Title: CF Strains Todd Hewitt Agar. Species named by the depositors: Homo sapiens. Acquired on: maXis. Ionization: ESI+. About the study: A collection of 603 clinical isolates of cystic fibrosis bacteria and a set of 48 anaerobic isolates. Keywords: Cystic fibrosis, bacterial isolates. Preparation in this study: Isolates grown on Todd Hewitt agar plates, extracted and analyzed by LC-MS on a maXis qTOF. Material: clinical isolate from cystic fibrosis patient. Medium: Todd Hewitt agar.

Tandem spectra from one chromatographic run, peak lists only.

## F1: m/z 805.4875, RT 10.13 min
83.0551 : 7, 115.0738 : 6,
117.0922 : 11, 159.0749 : 6,
163.1118 : 8, 209.0762 : 6,
219.1766 : 6, 252.0683 : 7,
267.1144 : 6, 305.1690 : 6,
309.1338 : 7, 402.3817 : 6,
413.8308 : 6, 415.1754 : 51,
416.1818 : 15, 417.1788 : 6,
447.0337 : 6, 471.2372 : 47,
472.2360 : 12, 489.3093 : 6,
489.4016 : 6, 527.1882 : 6,
527.2969 : 100, 529.3066 : 7,
543.4354 : 6, 560.3971 : 6,
563.2292 : 31, 564.2375 : 8,
581.2296 : 10, 582.2394 : 7,
619.2953 : 10, 675.3511 : 20,
676.3646 : 12, 731.4085 : 12,
732.4181 : 7, 802.5474 : 9

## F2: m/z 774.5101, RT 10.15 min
87.0476 : 7, 157.1024 : 5,
175.1299 : 4, 183.0583 : 5,
208.0166 : 5, 219.1691 : 5,
225.0648 : 5, 231.1536 : 5,
242.2829 : 6, 260.1647 : 8,
274.2104 : 5, 288.1567 : 5,
306.1669 : 7, 307.1686 : 9,
309.2976 : 5, 314.2325 : 8,
316.1552 : 6, 334.1642 : 18,
335.1564 : 5, 337.1283 : 5,
359.1920 : 5, 375.1748 : 5,
471.3289 : 5, 490.2324 : 5,
602.3720 : 9, 607.3752 : 5,
636.4830 : 8, 696.5151 : 5,
712.4716 : 6, 714.4919 : 6,
715.5085 : 9, 718.4846 : 7,
767.8806 : 5, 771.9824 : 5,
772.4988 : 14, 774.5101 : 100

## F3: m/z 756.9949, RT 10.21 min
87.0452 : 38, 99.0752 : 29,
117.0915 : 26, 120.1027 : 28,
158.1313 : 25, 162.9070 : 34,
186.1217 : 34, 200.1235 : 31,
203.1247 : 60, 214.1284 : 31,
215.1440 : 31, 258.8810 : 26,
261.1740 : 31, 265.1751 : 26,
280.1321 : 32, 307.1278 : 30,
316.2137 : 31, 321.1393 : 25,
334.1612 : 31, 340.2464 : 25,
391.2707 : 25, 420.8164 : 26,
475.2920 : 26, 494.2564 : 26,
500.3074 : 29, 522.8279 : 27,
552.3844 : 29, 571.4688 : 34,
573.3475 : 30, 592.3788 : 29,
600.9858 : 34, 674.4396 : 28,
684.4559 : 25, 754.5276 : 36,
754.5427 : 26, 756.9931 : 100

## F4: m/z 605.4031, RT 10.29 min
79.8918 : 13, 111.0473 : 15,
150.0891 : 15, 151.0747 : 15,
152.9251 : 14, 179.0810 : 13,
197.0831 : 14, 225.0761 : 21,
226.0774 : 13, 227.0966 : 13,
232.1767 : 13, 251.2706 : 13,
255.9464 : 14, 258.1551 : 15,
262.1425 : 21, 289.2042 : 16,
297.2096 : 20, 306.2362 : 13,
346.2308 : 13, 382.2978 : 13,
389.2674 : 13, 463.3922 : 13,
490.3142 : 30, 493.2712 : 23,
494.2788 : 15, 495.2658 : 30,
496.2872 : 23, 543.3846 : 14,
545.3806 : 20, 547.3947 : 28,
559.3860 : 15, 602.4316 : 58,
602.4586 : 33, 603.4186 : 29,
603.4323 : 35, 605.4025 : 100

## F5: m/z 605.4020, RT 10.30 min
117.0742 : 10, 125.0945 : 11,
165.0982 : 10, 169.0475 : 10,
177.1178 : 10, 179.0643 : 11,
183.1125 : 11, 206.1233 : 12,
207.0610 : 14, 225.0752 : 24,
226.0773 : 29, 227.0896 : 13,
228.0934 : 10, 233.1865 : 10,
251.1602 : 10, 315.1043 : 11,
321.1282 : 15, 377.2015 : 13,
381.1418 : 10, 391.9940 : 11,
432.2415 : 10, 433.2526 : 14,
433.3084 : 11, 435.2621 : 13,
438.0595 : 11, 490.3163 : 14,
491.3170 : 21, 493.2717 : 34,
545.3816 : 29, 546.3813 : 10,
547.3868 : 18, 602.4412 : 86,
603.4376 : 74, 603.5192 : 12,
603.6342 : 10, 605.3983 : 100

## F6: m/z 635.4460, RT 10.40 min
99.0830 : 10, 105.0736 : 8,
154.0875 : 9, 203.1147 : 11,
229.1183 : 9, 243.0667 : 8,
247.0563 : 9, 249.1228 : 13,
250.8326 : 9, 261.2047 : 10,
263.0844 : 12, 307.1090 : 11,
310.1202 : 9, 331.2490 : 10,
363.1694 : 39, 364.9764 : 12,
369.1697 : 9, 371.1584 : 10,
411.1976 : 11, 419.2296 : 27,
420.2451 : 10, 420.2950 : 8,
432.3819 : 10, 461.4385 : 9,
465.3112 : 8, 469.2173 : 8,
475.2986 : 8, 492.5952 : 11,
509.6116 : 10, 523.3236 : 11,
577.7963 : 10, 591.3597 : 9,
608.2878 : 8, 618.4643 : 9,
633.4348 : 54, 635.4500 : 100

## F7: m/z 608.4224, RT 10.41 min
103.0841 : 18, 125.0212 : 20,
137.0932 : 17, 145.0949 : 24,
150.0672 : 19, 153.0958 : 18,
199.0666 : 17, 225.0791 : 54,
238.0687 : 17, 239.0482 : 26,
282.2778 : 20, 284.8074 : 26,
299.0518 : 17, 310.3082 : 36,
311.3132 : 19, 332.9988 : 19,
354.3302 : 34, 355.0737 : 23,
357.3076 : 17, 363.1797 : 22,
364.2569 : 24, 396.3761 : 20,
436.4963 : 24, 447.4247 : 22,
477.8908 : 20, 493.2777 : 17,
495.2952 : 28, 496.2868 : 17,
511.8219 : 17, 531.4075 : 17,
561.3057 : 17, 605.4073 : 33,
606.3669 : 21, 606.4060 : 48,
606.5267 : 17, 608.4183 : 100

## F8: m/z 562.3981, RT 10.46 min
90.9766 : 9, 95.0892 : 9,
124.0870 : 10, 163.1471 : 9,
200.0661 : 9, 219.2104 : 8,
230.0337 : 9, 254.8943 : 9,
281.2990 : 12, 282.2788 : 90,
282.3416 : 10, 283.2794 : 17,
299.3064 : 20, 307.0502 : 8,
307.1097 : 30, 309.3251 : 9,
310.3091 : 100, 311.3074 : 15,
321.2096 : 8, 327.3351 : 30,
337.2416 : 9, 356.4208 : 9,
363.1711 : 36, 364.1813 : 12,
419.2303 : 19, 419.3932 : 10,
420.2322 : 11, 448.3076 : 10,
472.4172 : 8, 475.2902 : 14,
515.3087 : 14, 516.3465 : 8,
559.3792 : 27, 559.5174 : 43,
560.3821 : 24, 560.5175 : 38

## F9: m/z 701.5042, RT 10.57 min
61.9605 : 9, 85.0981 : 11,
99.0827 : 11, 118.0956 : 9,
133.0865 : 11, 175.1281 : 11,
211.0464 : 10, 215.1409 : 10,
229.1388 : 9, 233.1770 : 11,
239.2320 : 10, 259.1390 : 10,
267.2335 : 10, 285.8224 : 10,
291.1911 : 9, 371.2380 : 9,
382.2228 : 9, 409.7594 : 11,
418.2982 : 10, 419.2420 : 10,
455.3721 : 9, 459.3042 : 9,
459.3983 : 11, 559.5259 : 11,
563.5098 : 11, 589.1027 : 10,
615.4742 : 9, 624.4838 : 14,
650.0409 : 12, 681.9641 : 13,
691.4136 : 11, 697.9368 : 11,
698.9584 : 11, 699.5658 : 9,
699.9857 : 24, 701.5029 : 100

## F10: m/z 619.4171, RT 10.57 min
140.0719 : 20, 176.1081 : 18,
199.1390 : 17, 240.0845 : 13,
243.1560 : 17, 247.2337 : 15,
264.2037 : 16, 268.1866 : 15,
283.2203 : 16, 289.8764 : 14,
296.2572 : 15, 306.2491 : 13,
314.0244 : 14, 315.1916 : 14,
320.2586 : 13, 349.2472 : 16,
395.9584 : 15, 398.2203 : 14,
408.2156 : 20, 411.2295 : 15,
440.1910 : 13, 477.3160 : 13,
507.2930 : 15, 550.8179 : 13,
558.4349 : 16, 559.5027 : 36,
559.5535 : 13, 563.3643 : 13,
573.3666 : 15, 581.5803 : 19,
616.1363 : 18, 617.4393 : 23,
617.5207 : 16, 617.6175 : 17,
617.8250 : 18, 619.4166 : 100

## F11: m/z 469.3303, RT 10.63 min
123.1106 : 40, 127.0344 : 36,
130.0681 : 48, 143.0670 : 50,
151.1507 : 52, 162.0451 : 53,
162.1311 : 45, 174.1334 : 43,
175.0317 : 42, 178.9005 : 41,
184.8907 : 50, 190.1244 : 36,
193.1957 : 38, 194.1557 : 35,
198.9745 : 45, 212.1926 : 37,
227.2014 : 44, 244.8433 : 41,
248.0891 : 44, 263.0979 : 35,
269.0317 : 40, 287.1731 : 36,
296.1971 : 39, 314.2092 : 40,
329.1777 : 46, 332.2229 : 48,
333.2790 : 38, 342.2003 : 42,
381.8789 : 39, 422.8828 : 53,
454.3993 : 49, 466.3506 : 36,
466.5524 : 39, 467.3342 : 35,
467.3770 : 100, 469.3234 : 86

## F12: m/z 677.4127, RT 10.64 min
123.1172 : 11, 134.9212 : 13,
135.0067 : 11, 135.1176 : 11,
145.1264 : 9, 190.0449 : 9,
200.9817 : 10, 216.9214 : 10,
224.9196 : 15, 255.2318 : 12,
283.2653 : 11, 287.1833 : 11,
316.7090 : 14, 319.2045 : 13,
352.1975 : 10, 371.2322 : 11,
391.2572 : 9, 392.2665 : 9,
405.9115 : 9, 406.4163 : 11,
419.3296 : 10, 448.0146 : 10,
465.3436 : 17, 495.2713 : 13,
537.4862 : 10, 538.5217 : 9,
551.3293 : 12, 561.3023 : 10,
565.3742 : 9, 595.4677 : 11,
615.5247 : 10, 621.4136 : 11,
631.4181 : 10, 673.5267 : 9,
675.4404 : 19, 677.4092 : 100

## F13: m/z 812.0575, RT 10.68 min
87.0440 : 87, 131.0357 : 32,
145.0875 : 49, 157.1231 : 35,
159.1730 : 37, 172.1115 : 31,
200.1220 : 100, 201.1226 : 30,
203.1264 : 57, 211.1630 : 46,
228.1479 : 36, 229.1411 : 66,
231.1635 : 30, 233.1801 : 40,
248.1642 : 33, 255.1598 : 37,
258.1640 : 58, 261.1684 : 48,
262.1797 : 32, 316.1997 : 44,
316.6913 : 35, 319.2142 : 56,
343.8681 : 31, 359.1986 : 34,
377.2584 : 31, 481.2483 : 31,
514.3582 : 31, 564.5000 : 32,
588.3965 : 34, 641.0334 : 31,
682.4451 : 31, 750.4876 : 32,
807.5522 : 43, 808.5554 : 55,
809.5319 : 35, 812.0680 : 67

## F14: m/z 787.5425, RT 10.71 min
87.0422 : 18, 124.0894 : 15,
133.9805 : 14, 139.1305 : 20,
177.0650 : 16, 182.1508 : 15,
245.2132 : 16, 261.1631 : 18,
265.1619 : 14, 270.1815 : 13,
272.1575 : 13, 277.1486 : 16,
287.9986 : 14, 314.2008 : 26,
375.2758 : 14, 384.1659 : 14,
447.2904 : 13, 482.3035 : 15,
503.4288 : 13, 514.6956 : 12,
552.1502 : 12, 586.9595 : 14,
616.5726 : 13, 618.5360 : 16,
700.4255 : 15, 705.5346 : 18,
706.5432 : 14, 707.4773 : 14,
721.4798 : 12, 727.5281 : 20,
728.5153 : 23, 732.8431 : 13,
741.5059 : 13, 785.5087 : 16,
786.0223 : 19, 787.5463 : 100

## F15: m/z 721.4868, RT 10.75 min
134.9834 : 15, 176.0692 : 14,
186.1216 : 18, 197.0720 : 14,
226.9541 : 14, 234.1895 : 15,
260.1650 : 14, 267.1013 : 15,
267.1565 : 14, 268.0899 : 35,
285.0958 : 26, 298.8095 : 18,
306.2538 : 18, 323.1372 : 14,
329.0964 : 16, 335.2229 : 14,
353.1752 : 13, 379.2258 : 13,
417.2189 : 13, 431.9897 : 18,
438.7882 : 15, 501.9225 : 13,
550.3348 : 13, 555.1628 : 13,
568.0567 : 12, 589.4785 : 13,
647.4233 : 19, 661.4409 : 13,
671.4121 : 15, 676.0870 : 16,
679.4044 : 13, 679.4614 : 15,
718.5699 : 14, 719.3998 : 17,
719.4720 : 34, 721.4863 : 100

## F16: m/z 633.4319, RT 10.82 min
97.1005 : 10, 132.0981 : 10,
222.0426 : 8, 223.1785 : 14,
247.8789 : 7, 265.1976 : 8,
265.7028 : 10, 283.8640 : 7,
313.2335 : 7, 350.3267 : 11,
359.2080 : 9, 367.3191 : 8,
371.1551 : 9, 396.3515 : 8,
409.1934 : 7, 410.1714 : 8,
419.2191 : 7, 465.2398 : 9,
472.7078 : 7, 519.3514 : 8,
521.3124 : 15, 522.3095 : 13,
522.4821 : 8, 527.3536 : 11,
537.2161 : 9, 572.4145 : 9,
584.6742 : 11, 589.4716 : 11,
591.3554 : 7, 593.4989 : 15,
594.3710 : 8, 631.4024 : 16,
631.4999 : 8, 631.5180 : 8,
631.6451 : 10, 633.4316 : 100

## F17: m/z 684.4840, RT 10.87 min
97.1025 : 15, 117.0507 : 17,
133.0848 : 14, 156.8814 : 17,
173.1170 : 14, 184.8898 : 15,
239.2331 : 14, 243.2904 : 13,
247.2005 : 13, 249.1327 : 17,
258.2002 : 16, 276.1736 : 13,
288.1677 : 13, 310.3029 : 14,
339.0815 : 13, 352.7946 : 14,
371.1578 : 15, 383.1851 : 15,
409.2133 : 14, 457.2872 : 12,
459.2769 : 13, 464.7162 : 14,
483.5186 : 13, 515.2963 : 14,
541.1450 : 16, 566.5753 : 13,
569.4464 : 12, 613.7483 : 13,
615.4957 : 100, 615.5620 : 13,
616.4977 : 48, 617.5046 : 59,
631.3911 : 13, 639.4438 : 18,
665.6560 : 16, 682.4501 : 15

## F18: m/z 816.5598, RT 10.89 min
87.0437 : 19, 89.0645 : 12,
100.0831 : 15, 117.1046 : 12,
148.9374 : 12, 159.9642 : 12,
186.2223 : 12, 203.1323 : 13,
221.1346 : 12, 226.9487 : 13,
252.9916 : 12, 276.1640 : 12,
281.1058 : 16, 289.2047 : 14,
343.1353 : 12, 378.7584 : 12,
391.2846 : 11, 434.2454 : 12,
448.2423 : 11, 533.3770 : 11,
563.3859 : 11, 569.8409 : 12,
589.4824 : 23, 590.4963 : 17,
592.5853 : 11, 615.4947 : 15,
618.5009 : 12, 659.3326 : 11,
700.9904 : 13, 713.4083 : 19,
810.6889 : 16, 813.5543 : 11,
814.5334 : 28, 814.8431 : 11,
815.0334 : 19, 816.5567 : 100

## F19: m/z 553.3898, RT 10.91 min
80.9473 : 9, 133.0848 : 12,
157.1031 : 9, 159.0401 : 10,
163.0943 : 9, 179.1744 : 9,
183.1773 : 10, 184.9817 : 9,
207.1666 : 9, 245.1824 : 9,
270.2459 : 9, 271.1880 : 10,
291.7898 : 10, 298.3428 : 9,
299.2292 : 10, 312.9313 : 10,
313.1815 : 100, 313.7124 : 10,
314.1781 : 17, 314.8649 : 9,
315.1892 : 26, 317.0132 : 9,
317.9341 : 9, 319.1369 : 10,
339.2352 : 10, 387.1803 : 10,
421.2408 : 9, 468.9728 : 8,
549.0024 : 9, 550.2794 : 11,
550.6232 : 57, 550.6969 : 8,
551.3411 : 12, 551.4318 : 17,
551.6301 : 48, 553.3915 : 60

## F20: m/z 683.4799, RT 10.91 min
89.0625 : 10, 156.0683 : 11,
157.1480 : 8, 163.1426 : 12,
184.0636 : 10, 184.9844 : 12,
205.1344 : 12, 233.1838 : 14,
253.9692 : 10, 255.1523 : 11,
281.2912 : 9, 297.2654 : 10,
299.1913 : 17, 310.3064 : 10,
313.3358 : 8, 314.1069 : 11,
342.9618 : 8, 345.7728 : 10,
409.2207 : 9, 437.0456 : 10,
446.0852 : 9, 450.2557 : 9,
545.5424 : 14, 549.2975 : 9,
551.3243 : 9, 559.5326 : 18,
563.3951 : 12, 605.3823 : 9,
607.4039 : 15, 615.4940 : 100,
616.4964 : 35, 617.0623 : 12,
618.5001 : 14, 667.5139 : 11,
681.3703 : 11, 681.4675 : 9

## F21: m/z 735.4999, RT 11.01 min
209.0788 : 7, 209.1535 : 8,
219.0600 : 8, 219.1103 : 11,
233.9243 : 7, 237.1016 : 9,
239.0921 : 22, 240.0909 : 19,
241.0992 : 7, 250.1338 : 8,
259.2481 : 7, 288.1936 : 12,
293.2157 : 8, 294.1740 : 8,
297.0999 : 9, 298.1013 : 8,
351.2156 : 7, 378.2979 : 10,
380.2532 : 10, 417.8231 : 9,
431.2699 : 11, 493.3138 : 8,
561.3361 : 8, 562.3320 : 9,
563.3535 : 10, 615.4987 : 8,
661.4290 : 8, 673.4620 : 11,
676.4786 : 10, 715.0890 : 8,
731.5316 : 16, 732.3410 : 8,
732.4348 : 15, 732.5292 : 13,
733.4861 : 34, 735.4987 : 100

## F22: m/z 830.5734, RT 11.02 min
87.0439 : 17, 115.0757 : 13,
117.0890 : 9, 131.0693 : 11,
132.0407 : 10, 137.1023 : 10,
145.0827 : 15, 176.0634 : 9,
186.1265 : 13, 203.1279 : 12,
226.9450 : 12, 233.1708 : 10,
239.0878 : 12, 258.1609 : 11,
260.1740 : 10, 296.1617 : 10,
303.9196 : 10, 312.2483 : 11,
319.1713 : 11, 349.2699 : 12,
350.2104 : 13, 356.0567 : 10,
515.3371 : 11, 559.6199 : 11,
595.2955 : 9, 615.5005 : 9,
655.4099 : 9, 659.4252 : 9,
661.4648 : 12, 671.5546 : 10,
773.5152 : 17, 773.5539 : 9,
774.4997 : 12, 786.9919 : 10,
828.5628 : 30, 830.5737 : 100

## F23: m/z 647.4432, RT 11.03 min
157.1028 : 12, 178.1776 : 14,
190.1211 : 22, 193.0539 : 14,
200.1086 : 15, 229.0698 : 40,
235.1272 : 12, 239.1466 : 12,
246.1167 : 14, 247.0907 : 13,
255.0439 : 12, 286.1397 : 38,
304.1564 : 47, 305.1586 : 18,
322.1667 : 32, 360.2190 : 16,
363.1792 : 16, 371.1740 : 12,
378.2288 : 27, 416.2911 : 16,
434.2841 : 12, 435.2950 : 12,
474.3123 : 12, 475.2992 : 15,
477.2957 : 13, 535.3202 : 22,
536.3277 : 18, 587.4265 : 24,
589.4953 : 20, 593.3919 : 13,
617.5699 : 15, 631.4998 : 13,
644.5618 : 12, 645.4488 : 20,
645.5219 : 15, 647.4464 : 100

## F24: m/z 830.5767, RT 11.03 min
87.0458 : 15, 88.0522 : 17,
158.1236 : 14, 171.1033 : 11,
203.1229 : 12, 226.9570 : 11,
239.0879 : 11, 242.1595 : 11,
242.2771 : 13, 294.0280 : 13,
295.1145 : 19, 299.0515 : 19,
319.2109 : 17, 332.1433 : 11,
332.1868 : 11, 334.1571 : 13,
335.1796 : 18, 343.9006 : 15,
359.0307 : 15, 431.1014 : 11,
475.2870 : 11, 489.2962 : 12,
501.3744 : 13, 528.3141 : 11,
656.4355 : 13, 754.7726 : 13,
762.5807 : 12, 767.5074 : 12,
770.5432 : 18, 773.5166 : 17,
795.5658 : 12, 803.6718 : 12,
827.6528 : 13, 828.4536 : 11,
828.5593 : 37, 830.5768 : 100

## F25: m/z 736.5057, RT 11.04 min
117.0914 : 17, 132.9883 : 20,
144.0194 : 17, 158.9621 : 20,
175.0313 : 19, 195.0954 : 16,
196.0796 : 20, 209.1568 : 20,
212.2385 : 21, 214.1397 : 16,
224.1029 : 19, 239.0906 : 72,
240.1098 : 17, 242.2833 : 24,
255.0788 : 18, 256.1499 : 17,
256.9905 : 17, 257.1004 : 23,
299.1152 : 19, 310.0012 : 19,
313.2015 : 19, 328.7897 : 23,
331.1875 : 22, 508.7817 : 20,
519.3239 : 18, 571.3349 : 19,
582.3112 : 17, 615.5024 : 22,
619.4733 : 17, 623.3743 : 18,
647.4203 : 21, 648.4016 : 17,
733.4963 : 38, 734.0092 : 30,
734.5106 : 34, 736.5019 : 100

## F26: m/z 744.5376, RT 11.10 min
99.0831 : 12, 100.0849 : 15,
130.1586 : 12, 132.1004 : 19,
137.0910 : 14, 166.0883 : 13,
176.0683 : 20, 187.0747 : 27,
207.0291 : 14, 211.0731 : 14,
226.8673 : 16, 234.1468 : 16,
263.1265 : 14, 309.1655 : 15,
389.2610 : 13, 399.2260 : 12,
418.3566 : 16, 496.2777 : 14,
520.2986 : 15, 587.4895 : 14,
590.4897 : 19, 591.3091 : 14,
599.1786 : 14, 610.6733 : 13,
615.4882 : 24, 616.5024 : 49,
634.4160 : 20, 636.4606 : 14,
645.3729 : 25, 647.3748 : 12,
662.4433 : 13, 677.7679 : 15,
700.4213 : 27, 742.5244 : 26,
742.8166 : 17, 744.5344 : 100

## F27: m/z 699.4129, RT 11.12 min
86.0988 : 8, 87.0440 : 10,
97.1023 : 6, 132.1002 : 7,
175.0338 : 7, 187.0755 : 10,
200.1225 : 7, 205.0855 : 6,
215.1414 : 8, 241.2044 : 7,
251.0152 : 6, 261.1307 : 6,
293.1252 : 6, 356.2223 : 6,
357.2059 : 7, 373.1910 : 6,
406.1186 : 7, 451.9604 : 7,
459.0230 : 8, 496.3214 : 7,
511.3271 : 7, 512.2760 : 9,
514.9385 : 6, 561.3478 : 10,
578.4317 : 6, 589.3085 : 18,
589.3598 : 7, 590.3070 : 10,
601.3794 : 7, 633.8996 : 7,
645.3610 : 10, 645.4332 : 9,
646.3651 : 13, 682.9419 : 8,
697.6496 : 9, 699.4136 : 100

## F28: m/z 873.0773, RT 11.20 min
87.0472 : 25, 101.0615 : 24,
101.0955 : 29, 115.0715 : 31,
157.1095 : 42, 175.1297 : 25,
177.1652 : 23, 186.1239 : 26,
200.1224 : 33, 216.9294 : 29,
229.1602 : 40, 233.1802 : 22,
244.1648 : 22, 250.7788 : 30,
255.1468 : 25, 262.1723 : 24,
272.1668 : 25, 274.8858 : 22,
287.1856 : 33, 303.8990 : 23,
316.7008 : 32, 320.2057 : 23,
322.2295 : 26, 411.9722 : 24,
430.9182 : 32, 487.3231 : 24,
584.4471 : 26, 708.4757 : 33,
744.5390 : 30, 763.4858 : 36,
802.4989 : 26, 803.4490 : 23,
870.1134 : 44, 870.6113 : 25,
871.1471 : 35, 873.0716 : 100

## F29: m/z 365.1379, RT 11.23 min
80.9990 : 84, 118.0397 : 83,
172.0823 : 100, 183.1903 : 92,
184.1683 : 98, 184.1872 : 84,
184.8880 : 68, 209.1738 : 49,
265.0321 : 67, 267.8812 : 54,
304.6828 : 81, 326.1669 : 70,
349.3297 : 51, 352.4017 : 62,
363.1523 : 75, 363.2199 : 57,
363.2616 : 81, 363.2957 : 52

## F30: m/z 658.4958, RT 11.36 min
99.0789 : 9, 117.0868 : 17,
161.0691 : 9, 179.0647 : 11,
180.0770 : 10, 207.0600 : 10,
216.9264 : 10, 225.0722 : 11,
227.0883 : 10, 241.2628 : 12,
258.1481 : 11, 284.8220 : 12,
288.1902 : 10, 336.1581 : 10,
419.3034 : 10, 423.0650 : 11,
432.2417 : 21, 435.2463 : 12,
477.3192 : 15, 489.3128 : 13,
544.3547 : 28, 545.3625 : 12,
546.3667 : 11, 547.3741 : 10,
549.3395 : 13, 576.2289 : 10,
589.4772 : 39, 590.4884 : 13,
591.4860 : 21, 596.4843 : 9,
603.4396 : 11, 620.9920 : 10,
653.8940 : 11, 655.3080 : 10,
656.4860 : 77, 658.4963 : 100

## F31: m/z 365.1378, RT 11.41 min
152.0787 : 71, 162.0606 : 64,
163.0668 : 90, 256.2623 : 64,
289.0329 : 100, 302.0460 : 58,
322.2527 : 54, 327.1925 : 59,
349.3277 : 93, 363.1649 : 86

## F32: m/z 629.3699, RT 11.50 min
47.0536 : 11, 99.9018 : 11,
116.0931 : 10, 158.9670 : 10,
159.0873 : 10, 171.1031 : 10,
172.9857 : 13, 197.0187 : 8,
208.1774 : 7, 212.0878 : 7,
218.9192 : 8, 226.9448 : 7,
243.2929 : 7, 259.1363 : 10,
259.2451 : 7, 265.1842 : 13,
266.1919 : 7, 298.9671 : 8,
339.1172 : 8, 345.1807 : 8,
346.0566 : 8, 351.3091 : 14,
395.1921 : 8, 501.5654 : 7,
516.4598 : 7, 559.5123 : 9,
560.3967 : 7, 563.4173 : 7,
586.4002 : 7, 603.4041 : 8,
605.5692 : 10, 609.8180 : 9,
627.4146 : 9, 627.4693 : 10,
627.5839 : 10, 629.3705 : 100

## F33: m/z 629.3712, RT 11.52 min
90.9761 : 13, 154.1666 : 5,
158.9622 : 6, 162.0501 : 5,
175.1313 : 5, 176.0679 : 5,
190.0117 : 5, 232.0677 : 5,
252.8771 : 5, 260.1760 : 8,
265.1878 : 5, 273.1882 : 5,
287.9942 : 6, 289.9146 : 6,
312.1155 : 5, 312.2912 : 5,
339.3703 : 5, 343.3995 : 6,
387.3441 : 6, 399.1385 : 5,
423.0742 : 6, 503.2905 : 6,
517.3824 : 5, 519.3105 : 5,
521.3602 : 5, 551.2584 : 5,
554.3385 : 7, 561.4332 : 5,
576.1874 : 5, 583.5786 : 5,
585.4338 : 5, 585.9581 : 5,
627.3406 : 6, 627.4153 : 6,
627.5795 : 6, 629.3747 : 100

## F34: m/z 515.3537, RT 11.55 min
84.0509 : 10, 90.9769 : 10,
135.1244 : 16, 158.9623 : 12,
162.0500 : 11, 176.0651 : 28,
178.0293 : 12, 178.1115 : 16,
197.1419 : 11, 202.0087 : 18,
216.9242 : 14, 242.8502 : 11,
245.1107 : 15, 256.2599 : 11,
257.2682 : 11, 257.2905 : 18,
261.2372 : 11, 293.9738 : 12,
336.8082 : 11, 360.2111 : 11,
363.7702 : 13, 386.9962 : 12,
413.2477 : 13, 431.1928 : 10,
469.3110 : 11, 471.2829 : 14,
471.3269 : 10, 471.3806 : 14,
498.5037 : 11, 505.7781 : 10,
512.4898 : 13, 512.5292 : 10,
513.3965 : 12, 513.4548 : 12,
513.4871 : 11, 515.3556 : 100

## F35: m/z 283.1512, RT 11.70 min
108.0846 : 14, 135.0531 : 9,
146.0601 : 13, 147.0680 : 9,
174.0576 : 8, 174.9083 : 14,
175.0622 : 45, 178.2022 : 9,
186.0565 : 100, 188.0699 : 27,
199.0590 : 11, 200.0756 : 8,
201.0750 : 10, 202.0883 : 9,
210.2082 : 11, 258.1528 : 13

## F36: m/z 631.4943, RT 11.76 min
135.0803 : 13, 187.1833 : 15,
209.1740 : 11, 256.1689 : 14,
265.1972 : 10, 284.2726 : 11,
299.0601 : 10, 324.2134 : 11,
338.8648 : 11, 343.1894 : 13,
362.1843 : 13, 418.2017 : 15,
418.2529 : 10, 420.2658 : 11,
443.4431 : 15, 474.3116 : 65,
475.3174 : 14, 476.3213 : 17,
517.6806 : 11, 521.3553 : 11,
526.6932 : 10, 529.9832 : 12,
530.3757 : 100, 531.3719 : 31,
542.5460 : 12, 585.4093 : 15,
586.4338 : 55, 586.5209 : 12,
587.4450 : 12, 588.4145 : 10,
588.4527 : 11, 591.5096 : 11,
628.9296 : 12, 629.1091 : 17,
629.3784 : 12, 629.4367 : 14

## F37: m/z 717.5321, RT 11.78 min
58.0892 : 10, 97.0200 : 11,
130.1602 : 43, 132.1071 : 10,
141.0408 : 11, 151.1430 : 13,
165.1568 : 12, 188.0818 : 14,
267.2634 : 10, 270.2061 : 11,
288.2007 : 9, 314.2824 : 9,
334.8004 : 13, 351.2123 : 16,
439.0291 : 11, 450.3854 : 9,
474.3106 : 36, 475.3183 : 33,
487.3366 : 11, 530.3700 : 67,
530.4156 : 9, 531.3840 : 16,
531.4576 : 10, 532.3824 : 11,
552.5047 : 11, 553.3040 : 9,
557.4454 : 9, 577.5192 : 15,
586.1212 : 12, 586.4370 : 100,
586.5255 : 11, 587.4392 : 28,
646.5297 : 9, 671.4627 : 9,
710.8540 : 11, 715.5897 : 9

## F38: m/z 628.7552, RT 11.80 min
115.1055 : 6, 118.0870 : 5,
181.1401 : 4, 186.1201 : 5,
215.1351 : 5, 229.1869 : 6,
233.1858 : 4, 244.1645 : 5,
247.8249 : 5, 265.1902 : 7,
267.7473 : 5, 273.1775 : 4,
311.0092 : 4, 331.2010 : 4,
335.1053 : 4, 341.1954 : 4,
347.8333 : 4, 370.3117 : 4,
376.3459 : 5, 418.0015 : 4,
430.2916 : 6, 447.2871 : 4,
447.8062 : 4, 468.4283 : 5,
474.3069 : 16, 475.3150 : 4,
530.3763 : 30, 530.9753 : 5,
531.3859 : 8, 554.4818 : 4,
573.8068 : 4, 586.2980 : 4,
586.4355 : 100, 587.4365 : 27,
591.2421 : 4, 625.3138 : 4

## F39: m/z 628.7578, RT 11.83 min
81.0330 : 8, 175.1338 : 6,
243.9352 : 6, 254.9771 : 7,
265.1943 : 6, 291.2224 : 5,
291.2563 : 7, 305.8221 : 9,
344.2286 : 6, 345.2473 : 5,
352.3048 : 6, 355.1463 : 5,
418.9988 : 6, 427.0945 : 5,
430.8495 : 6, 445.1609 : 7,
447.9503 : 6, 474.3127 : 10,
475.2998 : 6, 477.9384 : 5,
485.4208 : 5, 520.7335 : 5,
523.2861 : 8, 530.3770 : 20,
531.3759 : 19, 532.3563 : 5,
563.3845 : 6, 568.9850 : 5,
585.4910 : 6, 585.9961 : 6,
586.4383 : 100, 587.4335 : 22,
590.7023 : 6, 625.5389 : 5,
626.3929 : 14, 628.7527 : 6

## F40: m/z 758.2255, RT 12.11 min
147.0664 : 23, 149.0466 : 27,
176.0726 : 14, 207.0365 : 12,
221.0855 : 28, 225.0439 : 33,
239.0967 : 40, 240.0679 : 13,
240.0997 : 18, 281.0533 : 50,
282.0552 : 30, 285.0107 : 25,
299.0646 : 100, 300.0644 : 26,
301.0587 : 30, 313.1079 : 16,
341.0163 : 18, 346.9745 : 12,
355.0712 : 38, 356.0735 : 12,
357.0659 : 12, 359.0313 : 66,
359.0739 : 15, 360.0298 : 17,
361.0202 : 18, 371.1222 : 16,
388.1561 : 12, 415.0411 : 26,
416.0429 : 17, 429.0916 : 32,
431.1032 : 12, 497.2897 : 13,
503.1122 : 44, 504.1167 : 24,
505.1100 : 13, 507.1132 : 16
